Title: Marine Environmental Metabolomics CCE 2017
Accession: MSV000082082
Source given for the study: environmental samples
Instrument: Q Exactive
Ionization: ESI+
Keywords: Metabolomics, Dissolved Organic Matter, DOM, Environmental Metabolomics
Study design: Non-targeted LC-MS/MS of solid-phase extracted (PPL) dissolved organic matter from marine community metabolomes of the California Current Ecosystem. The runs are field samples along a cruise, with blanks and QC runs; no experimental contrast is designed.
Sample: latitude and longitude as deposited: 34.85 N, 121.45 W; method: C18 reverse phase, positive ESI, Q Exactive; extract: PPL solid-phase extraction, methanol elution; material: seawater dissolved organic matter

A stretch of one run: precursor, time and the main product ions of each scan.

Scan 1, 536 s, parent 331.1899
331.1902:100 313.1794:51 109.1013:48 111.1169:45 159.0805:36 269.1902:24 285.1844:23 203.0700:21 271.1685:19 185.0964:19 211.1116:18 225.1631:15 271.1337:15 173.0963:14 169.1016:14 267.1744:14 213.1272:13 183.1170:13

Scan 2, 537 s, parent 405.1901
405.1894:100 93.0699:13 373.1628:13 327.1570:11 119.0853:11 105.0697:10 91.0540:9 95.0854:9 257.1524:9 387.1787:9 79.0543:9 107.0856:8 299.1637:8 267.1370:8 229.1217:8 281.1537:8 369.1695:8 345.1686:7

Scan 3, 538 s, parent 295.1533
249.1486:100 235.1329:55 263.1276:54 295.1537:32 217.1226:25 189.1277:21 277.1434:14 197.0808:13 193.1224:12 175.1118:11 203.1065:9 157.1015:8 159.1168:7 174.1036:6 245.1168:6 133.1014:5 202.0991:5 187.1114:5

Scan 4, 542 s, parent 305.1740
179.0705:100 305.1740:78 287.1640:45 259.1691:38 151.0757:28 245.1531:25 119.0857:21 245.1177:19 171.1173:19 199.1485:18 185.1326:18 157.1018:18 109.0651:17 107.0857:17 241.1598:16 203.1068:16 199.1126:14 175.1125:14

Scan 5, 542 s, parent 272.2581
213.1851:100 272.2585:45 254.2479:25

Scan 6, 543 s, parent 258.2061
226.1805:100 180.1748:22 163.1483:22 181.1588:10 81.0701:9 95.0856:8 173.1327:8 107.0856:7 83.0857:7 97.1013:6 121.1012:6 198.1855:4 93.0700:4 208.1696:3

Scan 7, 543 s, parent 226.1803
226.1804:100 180.1748:69 163.1483:30 83.0857:25 81.0699:23 107.0856:19 95.0856:18 162.0074:17 121.1012:15 97.1011:14 198.1854:11 181.1582:10 173.1327:9 124.1122:9 93.0700:9 84.9599:8 91.0542:8 111.0804:7

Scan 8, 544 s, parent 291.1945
273.1849:100 291.1949:41 231.1746:25 175.1120:14 229.1589:12 255.1742:12 203.1435:11 133.1014:9 213.1640:9 171.1171:8 231.1393:6 185.1329:6 211.1481:6 107.0856:5 119.0855:5 189.1275:5 95.0857:5 215.1434:5

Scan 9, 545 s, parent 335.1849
335.1848:100 285.1482:87 257.1536:75 317.1752:50 271.1691:46 215.1086:46 303.1592:43 243.1379:41 275.1643:38 275.1279:38 107.0858:38 173.0964:37 157.1013:35 119.0858:35 229.1230:35 211.1482:34 171.1168:33 205.1228:33

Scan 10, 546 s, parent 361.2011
329.1747:100 361.2013:99 343.1909:47 311.1639:45 283.1685:42 301.1430:39 269.1517:38 157.1013:35 283.1330:33 107.0856:31 269.1173:30 241.1589:30 121.1012:28 297.1844:26 301.1788:26 93.0700:26 241.1226:25 145.1012:25

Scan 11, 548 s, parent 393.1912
393.1944:100 361.1641:36 315.1589:29 255.1387:28 133.1014:26 301.1438:25 283.1338:24 375.1798:24 319.1548:24 241.1222:22 333.1690:22 213.1282:21 269.1534:21 95.0857:20 287.1621:20 357.1685:20 145.1014:19 297.1482:19

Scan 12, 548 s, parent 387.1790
387.1783:100 355.1543:6 369.1687:5 327.1590:5 341.1753:5 369.2073:4 183.1170:3 221.1329:3 157.1015:3 185.0963:3 267.1377:2 309.1827:2 341.2112:2 343.1883:2 211.1122:2 145.1021:2 309.1482:2 355.1931:2

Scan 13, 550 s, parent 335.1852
317.1748:100 245.1540:81 335.1829:74 303.1593:51 213.1276:47 215.1068:47 257.1534:47 279.1490:47 275.1237:45 271.1697:43 229.1225:42 303.1953:42 187.1119:42 289.1797:41 159.1173:39 215.1441:39 275.1640:38 317.1356:35

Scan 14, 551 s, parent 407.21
375.1799:100 329.1749:99 297.1499:86 283.1692:84 315.1584:82 269.1532:81 255.1387:73 219.0994:72 201.0910:69 311.1631:68 213.1275:67 161.0975:63 187.1117:46 95.0857:46 119.0855:46 241.1227:45 81.0702:45 105.0699:44

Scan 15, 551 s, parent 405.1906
405.1877:100 79.0543:18 91.0542:16 327.1597:15 373.1637:15 133.1012:14 93.0700:14 267.1380:12 119.0858:11 107.0857:11 81.0702:11 171.1171:10 387.2183:10 313.1423:9 109.0650:9 159.1169:9 157.1013:9 225.1278:9

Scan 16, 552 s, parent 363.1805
363.1790:100 285.1489:25 345.1702:25 257.1546:19 303.1592:19 243.1379:18 345.2067:18 331.1525:17 197.1327:17 225.1275:16 285.1851:16 317.1743:15 313.1429:14 187.1114:14 145.1013:14 171.1163:13 211.1116:12 271.1324:12

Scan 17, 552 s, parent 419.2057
387.1797:100 401.1951:78 107.0856:69 341.1750:67 327.1587:66 145.1015:63 105.0699:60 383.1845:58 199.1120:37 171.1167:36 281.1534:36 309.1496:36 369.1696:36 359.1870:35 373.2035:35 95.0857:34 299.1657:34 133.1014:32

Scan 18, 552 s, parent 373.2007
373.2008:100 327.1955:26 355.1914:23 267.1740:19 309.1838:14 109.0649:13 197.1331:13 295.1699:13 119.0857:13 249.1630:12 161.0959:12 313.1436:11 295.1325:11 313.1797:11 267.1377:11 327.1605:8 145.1010:7 199.1122:7

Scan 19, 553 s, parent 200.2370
200.2375:100 146.9615:12 128.9509:12 153.9562:5 158.9616:4 135.9456:4 85.1013:3 176.9721:2 125.9612:2 88.9684:2 107.9505:1 169.9779:1 90.9478:1 114.9715:1

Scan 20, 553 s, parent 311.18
209.1175:100 237.1124:76 255.1228:15 153.0549:9 293.1746:6 191.1069:5 111.0441:5 181.0497:4

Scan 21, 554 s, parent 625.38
589.4008:100 625.3890:24 214.1588:3

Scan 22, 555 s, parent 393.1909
393.1918:100 315.1587:22 361.1644:20 255.1379:18 287.1635:17 133.1011:16 241.1230:15 297.1488:15 217.1230:15 227.1429:14 343.1537:14 107.0856:13 333.1691:13 283.1324:13 157.1014:13 213.1272:13 301.1437:13 173.0967:12

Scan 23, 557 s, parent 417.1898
417.1882:100 339.1958:8 385.1628:7 119.0856:7 385.2015:7 371.2219:7 357.2073:7 145.1009:6 357.1690:6 399.1722:5 171.1175:4 157.1013:4 173.0965:4 399.2173:4 311.1982:3 95.0855:3 339.1589:3 311.1635:3

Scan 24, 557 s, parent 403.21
403.2112:100 385.2009:20 145.1012:17 371.1854:16 343.1915:16 119.0855:15 107.0858:15 283.1698:14 325.1792:14 311.1992:14 371.1474:13 223.1112:13 311.1285:12 95.0855:12 133.1015:9 265.1210:9 81.0702:8 269.1176:8

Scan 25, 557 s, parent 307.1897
307.1898:100 289.1797:46 261.1854:23 187.1115:19 271.1695:17 229.1225:16 173.1326:15 247.1339:14 159.1173:14 243.1742:13 231.1376:13 219.1380:13 205.1219:13 145.1013:13 215.1074:13 107.0857:12 275.1281:12 201.1272:12

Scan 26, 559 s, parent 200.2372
200.2373:100 128.9508:23 146.9614:22 153.9560:9 135.9456:8 158.9615:8 176.9719:5 88.9685:4 125.9612:3 90.9478:2 85.1014:2 169.9772:2 107.9505:2 114.9714:2 106.9787:2

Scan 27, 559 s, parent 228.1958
95.0856:100 175.1483:77 109.1013:68 81.0701:44 83.0857:36 193.1588:35 97.1012:29 133.1012:21 119.0856:17 228.1973:16 93.0700:14 151.1482:13 111.0807:12 147.1169:12 211.1697:12 97.0648:11 137.0963:11 123.1168:11

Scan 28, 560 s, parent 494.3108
494.3135:100 476.3012:75 116.0708:20 248.1642:17 84.0446:11 456.3468:5 81.0703:5 184.0729:4 105.0698:4 119.0858:4 447.3536:3 133.1015:3 135.0805:3 131.0861:3 171.1169:3 477.2172:3 101.0596:3 149.0964:3

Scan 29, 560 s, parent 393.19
393.1933:100 361.1653:24 333.1696:22 315.1588:21 241.1227:20 301.1437:19 287.1642:16 143.0857:16 273.1470:16 375.2177:16 227.1070:16 199.1120:15 343.1540:15 213.1285:15 157.1012:15 119.0857:14 133.1010:14 185.1323:14

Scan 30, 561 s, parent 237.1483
113.0234:100 237.1484:24 125.1325:17 137.0599:9 155.0705:9 85.0285:9 83.0857:6 95.0856:5 109.0649:5 131.0341:5 121.1012:4 219.1374:3

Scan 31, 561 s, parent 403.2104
403.2110:100 325.1787:13 385.2013:12 371.1840:11 343.1529:10 307.1687:10 297.1841:9 357.2066:9 201.1270:9 311.1271:9 107.0856:6 283.1336:6 195.1179:5 159.1172:5 279.1748:5 343.1906:5 105.0698:5 171.1168:5

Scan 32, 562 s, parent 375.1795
375.1783:100 343.1526:13 315.1580:11 255.1378:11 269.1535:11 357.2071:10 297.1478:10 329.1736:9 357.1689:9 145.1011:9 199.1122:8 301.1431:8 121.1012:8 329.2107:8 343.1917:7 227.1070:7 213.1276:7 251.1421:7

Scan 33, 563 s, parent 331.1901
331.1900:100 313.1795:57 285.1847:44 271.1689:33 201.0758:26 197.1324:24 183.1171:23 211.1485:22 211.1122:21 133.1013:21 229.1224:20 299.1628:20 243.1381:20 271.1326:19 225.1277:19 119.0857:18 285.1480:18 95.0855:17

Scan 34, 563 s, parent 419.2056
341.1754:100 109.1014:91 387.1808:83 401.2369:83 401.1948:81 119.0860:81 281.1529:76 107.0859:72 211.1129:72 387.1400:71 359.1856:71 121.1012:69 383.1845:66 295.1694:65 105.0700:45 217.1218:43 145.1014:42 341.2122:42

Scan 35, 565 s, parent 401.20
401.1946:100 119.0857:7 383.1844:7 369.1691:7 145.1016:7 341.1754:6 107.0852:6 323.1639:4 211.1125:4 341.2125:4 295.1678:4 157.1014:4 267.1383:4 147.1175:3 355.1900:3 323.1990:3 227.1074:3 337.1804:3

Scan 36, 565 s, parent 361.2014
361.2014:100 343.1913:50 301.1798:39 283.1689:31 329.1752:30 241.1228:26 301.1429:26 93.0701:26 329.1386:25 315.1958:23 157.1018:22 199.1118:20 255.1381:20 283.1327:20 227.1075:19 311.1648:18 95.0858:18 269.1541:18

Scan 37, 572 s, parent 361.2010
361.2011:100 343.1909:36 283.1689:34 329.1748:34 301.1799:27 269.1532:20 171.1167:19 133.1011:19 199.1116:19 157.1014:19 315.1959:18 241.1226:18 145.1015:17 329.1384:17 297.1853:17 209.1329:17 287.1629:17 175.1119:16

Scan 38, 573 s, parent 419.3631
384.3268:100 105.0700:84 131.0856:39 117.0699:29 401.3522:25 145.1012:21 387.1809:15 355.2999:13 143.0857:13 95.0855:12 327.1602:11 159.1169:11 121.1013:10 157.1007:10 185.1323:10 81.0700:10 183.1177:10 119.0856:9

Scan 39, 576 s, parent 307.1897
167.0704:100 289.1796:75 307.1896:49 189.1273:32 121.1011:31 261.1852:25 271.1318:22 247.1685:19 243.1752:17 187.1117:16 229.1589:15 271.1677:15 247.1324:15 131.0856:15 159.1166:14 123.0810:14 149.0597:14 187.1484:13

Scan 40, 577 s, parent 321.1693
321.1693:100 303.1589:74 133.1012:53 83.0493:44 243.1376:40 261.1487:32 119.0859:28 161.0963:28 285.1487:27 225.1272:26 271.1322:25 303.1949:25 201.1270:24 145.1012:24 253.1220:23 229.1223:22 171.1170:22 147.1169:22

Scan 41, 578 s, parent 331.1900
331.1895:100 313.1794:34 285.1847:31 271.1690:26 271.1336:15 107.0855:14 171.1169:14 257.1177:12 225.1639:12 197.1327:12 211.1480:11 131.0859:11 119.0857:11 299.1642:11 211.1118:10 267.1747:10 313.1438:10 145.1018:10

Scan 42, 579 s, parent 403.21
403.2109:100 385.1990:13 325.1799:11 371.1871:11 353.1753:10 133.1011:9 227.1428:9 105.0699:9 283.1691:9 367.1492:8 95.0861:8 343.1561:8 265.1591:8 107.0854:6 371.1465:6 81.0702:6 145.1014:5 183.1167:5

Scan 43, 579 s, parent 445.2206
133.1014:100 93.0701:83 109.0647:81 121.1012:78 95.0856:76 81.0701:74 413.1965:48 147.0803:47 107.0857:46 145.1014:46 395.1841:43 209.1334:43 427.2058:43 325.1794:41 109.1016:39 399.2151:39 105.0699:38 171.1178:38

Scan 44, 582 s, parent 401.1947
401.1941:100 369.1686:9 383.2229:8 157.1014:7 383.1831:7 133.1010:7 105.0700:6 355.1913:6 323.1648:6 341.1740:6 159.1174:4 121.1011:4 357.2046:4 225.1273:4 309.1475:4 341.2117:4 107.0855:3 327.1580:3

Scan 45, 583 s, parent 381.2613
381.2619:100 171.0630:16 145.0428:4 129.0470:3 173.0785:2 127.0364:2 229.1221:1 121.1013:1 321.2408:1 271.1327:1 175.1126:1 81.0698:1 187.1125:1 289.1443:1 145.1017:1 363.3206:1 171.1169:1 119.0859:1

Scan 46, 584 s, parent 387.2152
387.2157:100 369.2070:8 355.1527:8 249.1121:7 309.1835:7 355.1911:7 189.0916:7 121.1013:6 161.0956:6 275.1249:6 95.0857:6 327.1951:5 197.1327:5 327.1591:5 119.0856:3 145.1016:3 107.0854:3 133.1011:3

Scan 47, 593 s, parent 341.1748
341.1743:100 267.1381:65 309.1483:22 326.1520:20 252.1142:19 254.1304:14 217.1219:10 223.1131:9 281.1535:8 253.1225:7 310.1553:6 189.1272:5 239.1059:5 249.1264:5 157.1013:5 199.1120:5 95.0853:5 121.1017:5

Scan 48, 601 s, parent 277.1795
165.0548:100 147.0442:74 221.1176:50 203.1068:21 259.1691:6

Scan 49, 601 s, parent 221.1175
147.0442:100 165.0549:53 203.1071:17 221.1158:11 161.0964:8 203.1431:8 175.1488:6 133.1014:6 119.0856:4 175.1121:4 105.0699:4 147.1176:4 147.0805:3

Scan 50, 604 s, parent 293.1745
261.1488:100 293.1743:37 177.0911:22 209.1170:12 161.0965:11 173.1328:10 233.1540:10 203.1067:9 237.1117:9 201.1274:9 133.1012:8 159.1171:8 119.0857:8 275.2004:8 95.0856:8 107.0856:8 215.1422:7 275.1674:6

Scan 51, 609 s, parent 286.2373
156.1022:100 128.1071:41 174.1127:15 227.2008:12

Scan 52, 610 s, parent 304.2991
304.2997:100 91.0543:43 212.2375:25

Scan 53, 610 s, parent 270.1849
270.1849:100 135.1168:15 214.1228:14 159.1169:10 177.1277:4 135.0802:4 252.1760:3 121.1014:2 112.9402:2 184.8388:2 210.8524:2 137.1318:2 107.0859:2

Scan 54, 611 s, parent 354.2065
354.2069:100 336.1958:51 308.2003:11 266.1176:6 290.1902:5 103.0752:5 318.1859:4 254.1169:4 253.1105:3 119.0857:3 252.1028:3 280.1329:3 238.0863:3 166.0502:3 294.1486:3 240.1033:2 326.2103:2

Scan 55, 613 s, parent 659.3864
567.3245:100 659.3889:46 221.1506:21 203.1397:19 157.0982:17 165.0879:16 173.1293:16 171.1136:16 119.0828:16 143.0825:13 145.0982:12 109.0986:11 209.1292:11 121.0984:11 151.0724:11 133.0982:11 263.1795:11 183.1136:11

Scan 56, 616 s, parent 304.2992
304.2998:100 91.0544:35 212.2377:20 80.0498:2

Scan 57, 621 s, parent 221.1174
161.0964:100 221.1175:70 165.0549:68 179.1069:58 203.1068:22 175.1120:22 137.0598:10 133.1014:4

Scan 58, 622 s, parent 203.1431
203.1433:100 185.1327:29 170.1092:11 157.1015:5 119.0857:2 161.1327:2 143.0856:1 159.1169:1 161.0964:1

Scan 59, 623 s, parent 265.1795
233.1539:100 109.1014:39 151.0757:13 123.1168:12 95.0857:11 177.0910:8 147.1170:7 265.1810:7 165.0913:7 133.1011:7 119.0854:7 189.1634:7 105.0701:6 187.1482:6 81.0702:6 215.1431:6 191.1065:5 107.0858:5

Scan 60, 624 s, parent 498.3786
102.0551:100 170.1178:68 186.1492:38 279.2320:22 154.1226:20 311.2570:13 128.1438:13 169.1231:12 498.3805:10 109.1013:10 338.2323:9 120.0656:9 127.1119:9 95.0858:8 356.2441:8 125.0964:7 81.0702:7 480.3708:4
